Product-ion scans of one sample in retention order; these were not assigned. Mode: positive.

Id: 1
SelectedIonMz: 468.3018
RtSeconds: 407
peak_mz: [95.0851, 98.9838, 109.1022, 135.1118, 155.0059, 159.1158, 296.2935, 313.2664, 327.2883, 328.2900]
rel: [22, 20, 19, 11, 15, 9, 15, 21, 100, 28]

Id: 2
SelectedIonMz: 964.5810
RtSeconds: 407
peak_mz: [184.0709, 313.2706, 339.2852, 340.2906, 438.2932, 462.2939, 480.3046, 481.3045, 496.3341, 522.3617]
rel: [29, 21, 81, 39, 17, 29, 100, 25, 55, 14]

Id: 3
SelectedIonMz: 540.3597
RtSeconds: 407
peak_mz: [86.0977, 104.1072, 105.1105, 124.9947, 146.9788, 184.0714, 185.0396, 185.0751, 258.1049, 337.2083]
rel: [14, 29, 5, 6, 4, 100, 6, 5, 8, 7]

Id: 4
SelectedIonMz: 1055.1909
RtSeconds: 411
peak_mz: [184.0658, 522.2871, 522.3499, 523.3527, 524.3484, 544.3364, 545.3266, 1043.6992, 1044.6974, 1045.6844]
rel: [2, 4, 100, 35, 4, 8, 4, 14, 9, 3]

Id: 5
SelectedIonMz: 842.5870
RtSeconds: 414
peak_mz: [104.1071, 105.1078, 146.9813, 184.0717, 483.2592, 485.2635, 486.2689, 544.3366, 545.3401, 546.3403]
rel: [35, 2, 2, 2, 2, 45, 8, 100, 29, 8]

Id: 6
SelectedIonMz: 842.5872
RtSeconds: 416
peak_mz: [104.1091, 184.0721, 282.2775, 460.2635, 485.2639, 486.2653, 518.3273, 522.3506, 544.3402, 545.3419]
rel: [62, 7, 10, 7, 41, 16, 10, 10, 100, 33]

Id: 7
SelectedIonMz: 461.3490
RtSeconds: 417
peak_mz: [95.0845, 116.0690, 117.0724, 130.1001, 158.0905, 175.1196, 292.2982, 310.3112, 402.2882, 461.3519]
rel: [9, 11, 9, 14, 10, 38, 100, 22, 9, 37]

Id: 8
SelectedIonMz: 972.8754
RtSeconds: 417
peak_mz: [104.1072, 246.1557, 317.1906, 356.1949, 464.3134, 488.2522, 510.3548, 522.3527, 523.3635, 524.3533]
rel: [8, 9, 11, 9, 14, 19, 27, 100, 33, 7]

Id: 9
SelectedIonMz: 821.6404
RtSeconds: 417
peak_mz: [104.1078, 136.0742, 184.0733, 283.2823, 504.3502, 520.3354, 522.2432, 522.3567, 523.3589, 524.3576]
rel: [20, 3, 43, 3, 4, 5, 3, 100, 32, 6]

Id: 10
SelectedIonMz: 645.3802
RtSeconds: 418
peak_mz: [122.0576, 152.0733, 188.0908, 206.1009, 220.0376, 282.2802, 341.3035, 342.3067, 542.3274, 560.3353]
rel: [8, 11, 57, 14, 17, 28, 100, 26, 9, 19]

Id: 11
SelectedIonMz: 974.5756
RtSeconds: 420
peak_mz: [104.1063, 184.0745, 328.1974, 341.3046, 342.3080, 488.2549, 510.3510, 522.3521, 523.3643, 526.3148]
rel: [6, 5, 3, 100, 21, 6, 5, 16, 8, 10]

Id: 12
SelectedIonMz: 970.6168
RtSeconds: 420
peak_mz: [184.0719, 341.3046, 342.3048, 356.1908, 488.2547, 518.3185, 520.3314, 522.3516, 523.3582, 526.3172]
rel: [10, 100, 14, 8, 11, 13, 7, 65, 19, 12]

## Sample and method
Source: Mus musculus
MS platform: maXis
Preparation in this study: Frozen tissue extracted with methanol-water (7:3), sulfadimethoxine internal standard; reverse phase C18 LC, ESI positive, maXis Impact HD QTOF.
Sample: extract: methanol-water (7:3); health: healthy; material: jejunum; background: antibiotic treated (ampicillin, vancomycin, neomycin, metronidazole); method: C18 reverse phase, ESI positive, maXis Impact HD; treatment: gavage of phenylalanocholic, leucocholic and tyrosocholic acid mix
Data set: Antibiotic Mice All Tissue
